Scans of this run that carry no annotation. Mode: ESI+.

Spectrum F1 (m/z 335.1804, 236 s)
335.182 (100), 288.055 (48), 237.090 (47), 145.092 (45), 246.089 (45), 333.165 (44), 239.136 (41), 209.071 (40), 319.192 (40), 164.086 (39), 317.133 (36), 193.083 (35), 269.024 (34), 333.203 (34), 129.062 (33), 163.109 (32), 299.751 (32), 245.144 (31), 284.210 (31), 137.018 (30), 166.939 (30), 216.102 (30)

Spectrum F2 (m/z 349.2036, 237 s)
162.103 (100), 181.052 (96), 207.142 (95), 175.087 (89), 261.114 (89), 272.088 (86), 307.272 (84), 237.158 (77), 271.176 (71), 124.007 (70), 330.245 (70), 99.040 (68), 249.140 (68), 289.107 (68), 205.130 (64), 288.900 (62), 347.260 (62), 182.203 (61), 207.090 (57), 253.152 (57), 266.062 (57), 316.148 (57)

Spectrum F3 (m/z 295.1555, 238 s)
295.155 (100), 283.144 (49), 171.190 (47), 276.211 (46), 289.340 (46), 175.119 (40), 127.105 (39), 279.196 (37), 193.083 (36), 254.087 (36), 133.068 (31), 153.129 (31), 167.075 (31), 136.051 (31), 293.178 (29), 253.130 (28), 234.950 (27), 115.048 (25), 293.281 (25), 271.783 (20), 243.178 (4)

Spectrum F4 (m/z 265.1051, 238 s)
249.112 (100), 165.092 (94), 177.050 (85), 210.138 (85), 156.059 (81), 190.070 (81), 200.034 (81), 191.059 (77), 220.097 (74), 263.122 (74), 115.059 (72), 108.086 (68), 131.092 (68), 205.085 (68), 203.106 (64), 221.079 (64), 191.970 (60), 204.071 (60), 222.125 (60), 191.103 (57), 247.165 (57), 240.091 (53)

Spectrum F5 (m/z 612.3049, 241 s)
283.167 (100), 307.173 (77), 381.205 (45), 184.075 (45), 595.359 (45), 295.179 (43), 606.361 (43), 159.074 (41), 610.721 (41), 447.103 (40), 243.129 (39), 248.101 (39), 415.208 (39), 161.132 (38), 229.075 (38), 108.082 (37), 259.051 (37), 367.206 (37), 119.001 (36), 147.082 (36), 340.135 (36), 349.178 (36)

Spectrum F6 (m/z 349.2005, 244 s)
349.195 (100), 333.227 (26), 347.177 (24), 259.938 (18), 347.104 (16), 177.092 (16), 335.157 (15), 193.124 (15), 203.159 (15), 125.060 (14), 153.084 (14), 287.170 (14), 120.078 (14), 211.145 (14), 281.068 (13), 233.171 (13), 249.099 (13), 149.053 (12), 235.124 (12), 314.176 (11), 315.190 (10), 333.201 (10)

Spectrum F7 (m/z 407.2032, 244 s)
407.205 (100), 405.179 (29), 405.221 (29), 226.054 (24), 289.062 (22), 371.226 (22), 359.131 (21), 195.959 (20), 313.182 (18), 293.161 (17), 317.175 (17), 319.135 (17), 131.087 (16), 233.077 (16), 373.230 (16), 386.098 (16), 387.260 (16), 320.188 (15), 185.086 (14), 308.166 (14), 337.113 (14), 241.032 (14)

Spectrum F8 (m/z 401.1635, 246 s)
399.192 (100), 376.684 (58), 135.117 (58), 323.659 (51), 234.063 (50), 299.157 (47), 381.213 (45), 233.123 (43), 167.070 (42), 309.086 (42), 382.259 (42), 248.085 (42), 265.105 (40), 217.087 (39), 221.126 (39), 367.207 (39), 127.085 (38), 178.052 (38), 279.063 (38), 127.118 (37), 341.086 (37), 181.085 (36)

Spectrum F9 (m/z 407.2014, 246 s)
407.201 (100), 405.216 (59), 333.120 (26), 224.128 (25), 237.115 (24), 251.126 (23), 191.070 (22), 109.067 (21), 205.121 (21), 159.082 (20), 233.114 (20), 234.154 (20), 107.089 (19), 124.047 (19), 237.090 (19), 296.141 (19), 365.222 (19), 151.069 (18), 247.133 (18), 341.207 (18), 221.105 (18), 249.096 (18)

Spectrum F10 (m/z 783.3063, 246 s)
365.141 (100), 539.119 (61), 366.140 (53), 725.048 (52), 732.387 (50), 435.285 (43), 694.690 (43), 429.173 (42), 452.138 (38), 149.075 (37), 195.102 (36), 265.092 (36), 237.093 (34), 458.112 (34), 600.294 (32), 369.009 (31), 382.158 (31), 632.900 (31), 780.967 (31), 261.984 (30), 361.126 (30), 369.721 (30)

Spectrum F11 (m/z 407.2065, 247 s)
407.202 (100), 251.125 (22), 293.131 (18), 405.222 (17), 405.188 (14), 371.201 (13), 227.064 (12), 255.017 (12), 239.096 (12), 278.070 (12), 297.100 (12), 151.094 (11), 261.028 (11), 265.139 (10), 384.242 (10), 405.248 (10), 131.091 (10), 155.021 (10), 166.127 (10), 221.117 (10), 236.092 (10), 289.137 (10)

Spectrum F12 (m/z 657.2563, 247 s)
181.047 (100), 363.173 (34), 515.062 (33), 297.154 (28), 147.079 (25), 182.064 (25), 250.118 (24), 107.053 (23), 329.826 (23), 193.091 (23), 205.043 (23), 246.942 (22), 345.182 (22), 227.136 (22), 357.124 (22), 457.218 (22), 391.214 (21), 451.211 (21), 566.284 (21), 425.753 (20), 161.061 (19), 331.124 (19)

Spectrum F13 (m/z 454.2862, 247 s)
454.292 (100), 452.267 (96), 275.173 (65), 288.156 (64), 163.037 (61), 381.190 (58), 437.224 (58), 273.196 (56), 125.095 (55), 177.092 (54), 193.161 (50), 417.262 (50), 439.142 (50), 415.256 (49), 434.268 (49), 166.086 (48), 278.143 (45), 108.016 (43), 135.045 (43), 265.179 (43), 417.836 (43), 440.131 (43)

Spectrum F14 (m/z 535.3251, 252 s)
533.310 (100), 532.306 (66), 374.798 (59), 195.105 (51), 365.097 (51), 376.186 (49), 357.132 (47), 486.849 (47), 222.065 (45), 162.035 (42), 137.091 (41), 295.994 (41), 511.176 (41), 297.070 (40), 309.114 (40), 325.122 (40), 515.469 (40), 218.144 (38), 521.316 (38), 275.094 (37), 336.091 (36), 401.246 (36)

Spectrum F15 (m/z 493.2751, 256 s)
491.264 (100), 493.278 (86), 423.084 (43), 417.278 (38), 194.971 (37), 251.126 (37), 285.140 (35), 370.076 (35), 138.073 (34), 153.055 (34), 281.132 (33), 339.067 (33), 204.170 (32), 261.182 (32), 257.205 (32), 265.082 (32), 426.756 (32), 455.215 (32), 379.075 (31), 491.199 (30), 261.143 (29), 201.048 (29)

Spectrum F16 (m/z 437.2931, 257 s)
437.291 (100), 435.255 (48), 435.199 (37), 416.787 (27), 278.054 (26), 337.274 (24), 189.102 (22), 410.114 (22), 377.221 (21), 242.221 (21), 262.084 (21), 359.211 (21), 362.084 (21), 209.138 (20), 320.149 (20), 96.125 (20), 386.302 (20), 403.206 (20), 236.809 (19), 417.210 (19), 89.042 (18), 223.131 (18)

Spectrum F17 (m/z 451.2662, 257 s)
451.265 (100), 449.245 (45), 449.291 (33), 433.232 (29), 207.107 (29), 265.147 (26), 393.174 (25), 431.233 (24), 93.867 (22), 308.142 (21), 152.047 (21), 335.234 (20), 189.039 (19), 198.873 (19), 267.128 (19), 162.159 (19), 211.172 (19), 251.192 (19), 431.138 (19), 101.057 (18), 297.049 (18), 109.032 (18)

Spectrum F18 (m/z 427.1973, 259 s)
425.213 (100), 425.247 (81), 427.195 (67), 206.976 (33), 410.214 (33), 267.131 (29), 177.090 (27), 229.057 (25), 95.049 (24), 122.069 (24), 128.065 (24), 160.993 (24), 221.082 (24), 247.152 (24), 119.083 (23), 135.078 (22), 361.092 (22), 413.090 (22), 147.082 (21), 304.734 (21), 223.131 (20), 385.324 (20)

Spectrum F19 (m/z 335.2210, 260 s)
335.217 (100), 290.910 (41), 195.055 (39), 219.903 (35), 135.036 (33), 148.117 (33), 294.165 (33), 177.095 (32), 317.187 (30), 313.204 (29), 319.111 (28), 307.189 (26), 169.080 (25), 169.215 (25), 270.028 (25), 277.180 (25), 224.161 (24), 265.070 (23), 297.238 (23), 333.135 (23), 136.960 (23), 225.110 (22)

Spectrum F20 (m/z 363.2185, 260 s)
251.161 (100), 211.094 (75), 227.073 (70), 225.131 (68), 361.240 (64), 220.044 (62), 328.660 (59), 361.194 (57), 330.684 (56), 249.106 (53), 325.227 (53), 102.040 (52), 250.090 (52), 266.082 (52), 252.176 (51), 284.909 (51), 249.143 (49), 319.196 (49), 167.070 (48), 229.078 (48), 167.098 (47), 200.245 (47)

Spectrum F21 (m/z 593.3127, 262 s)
365.134 (100), 591.320 (42), 209.074 (36), 263.122 (34), 409.203 (33), 573.583 (32), 237.186 (32), 573.316 (32), 365.191 (31), 265.147 (30), 337.114 (30), 530.590 (30), 565.352 (30), 151.043 (28), 169.075 (28), 203.086 (28), 354.137 (28), 431.246 (28), 479.254 (28), 247.124 (27), 363.189 (27), 542.712 (27)

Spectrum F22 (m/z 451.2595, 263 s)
451.264 (100), 449.253 (76), 449.309 (30), 167.070 (28), 124.043 (25), 357.234 (23), 171.097 (22), 225.104 (22), 327.153 (22), 344.104 (22), 97.105 (22), 394.217 (22), 137.067 (21), 417.149 (21), 245.042 (21), 279.170 (21), 109.025 (20), 251.156 (20), 377.144 (20), 405.243 (20), 277.066 (19), 315.194 (19)

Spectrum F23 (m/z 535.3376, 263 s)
533.299 (100), 188.102 (78), 309.160 (65), 295.217 (55), 400.167 (52), 447.289 (52), 349.218 (47), 384.165 (46), 251.126 (43), 101.095 (41), 369.121 (41), 255.008 (40), 307.199 (40), 338.127 (40), 207.065 (39), 261.112 (39), 397.214 (39), 517.272 (39), 237.781 (38), 400.238 (38), 519.294 (38), 103.054 (37)

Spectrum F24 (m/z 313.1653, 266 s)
313.163 (100), 149.062 (93), 250.165 (40), 197.126 (35), 158.105 (32), 94.062 (29), 125.058 (29), 272.066 (28), 272.102 (27), 123.085 (26), 280.245 (26), 208.140 (24), 277.175 (24), 135.052 (23), 172.987 (23), 212.197 (23), 295.214 (23), 311.252 (23), 194.094 (22), 105.033 (21), 210.112 (18), 292.981 (18)

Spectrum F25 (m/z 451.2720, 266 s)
449.251 (100), 261.106 (64), 267.183 (51), 333.138 (50), 322.126 (48), 291.212 (46), 431.268 (44), 449.328 (44), 279.097 (42), 394.236 (42), 123.082 (41), 432.272 (41), 217.143 (39), 340.135 (39), 351.214 (39), 431.229 (39), 329.162 (38), 163.144 (36), 292.076 (36), 419.192 (36), 335.190 (35), 442.126 (35)

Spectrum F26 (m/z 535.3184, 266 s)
535.325 (100), 533.282 (65), 419.233 (34), 225.125 (22), 307.154 (22), 521.029 (22), 529.165 (22), 335.198 (20), 421.048 (20), 501.280 (20), 278.113 (19), 351.121 (19), 516.301 (19), 509.998 (19), 504.256 (19), 307.206 (18), 123.007 (18), 394.877 (18), 507.428 (18), 513.131 (18), 309.912 (17), 93.863 (17)

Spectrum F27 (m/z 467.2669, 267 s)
467.261 (100), 465.285 (59), 351.165 (58), 465.237 (50), 465.205 (44), 119.085 (43), 348.165 (43), 215.077 (42), 251.170 (42), 279.126 (41), 465.246 (40), 312.141 (39), 430.150 (39), 197.044 (38), 220.960 (38), 230.064 (38), 294.181 (38), 433.264 (38), 289.191 (37), 251.127 (36), 211.096 (35), 261.109 (35)

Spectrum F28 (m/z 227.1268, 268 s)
227.124 (100), 108.030 (20), 221.031 (20), 207.035 (16), 160.909 (14), 165.092 (14), 181.891 (13), 167.948 (13), 95.087 (13), 209.120 (13), 132.996 (12), 183.117 (12), 189.050 (12), 207.139 (12), 97.979 (11), 125.100 (11), 195.004 (10), 201.037 (10)

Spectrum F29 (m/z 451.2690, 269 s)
451.264 (100), 431.277 (41), 449.251 (30), 449.221 (25), 305.137 (22), 194.113 (21), 430.113 (21), 363.220 (20), 295.110 (19), 336.879 (19), 251.124 (17), 253.126 (17), 160.985 (16), 231.173 (16), 249.092 (16), 263.064 (16), 155.068 (16), 297.086 (16), 335.180 (16), 261.111 (15), 289.160 (15), 417.412 (15)

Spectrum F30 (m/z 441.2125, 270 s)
441.212 (100), 359.143 (11), 331.110 (11), 301.114 (11), 299.965 (10), 433.144 (10), 261.130 (9), 439.246 (9), 309.211 (9), 269.086 (9), 439.213 (9), 325.057 (8), 339.122 (8), 160.990 (8), 227.118 (8), 423.145 (8), 376.970 (8), 251.085 (8), 317.097 (8), 366.185 (8), 385.230 (8), 415.114 (8)

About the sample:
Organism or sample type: Homo sapiens
Acquired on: maXis
Preparation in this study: Moist swabs (50% ethanol), extracted in ethanol-water (1:1); reverse-phase C18 LC, ESI positive, Bruker maXis Impact MS/MS.
Sample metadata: extract: ethanol-water (1:1); material: skin swab; method: electrospray ionization (positive), C18 reverse phase, maXis Impact; clinical group: healthy
Project: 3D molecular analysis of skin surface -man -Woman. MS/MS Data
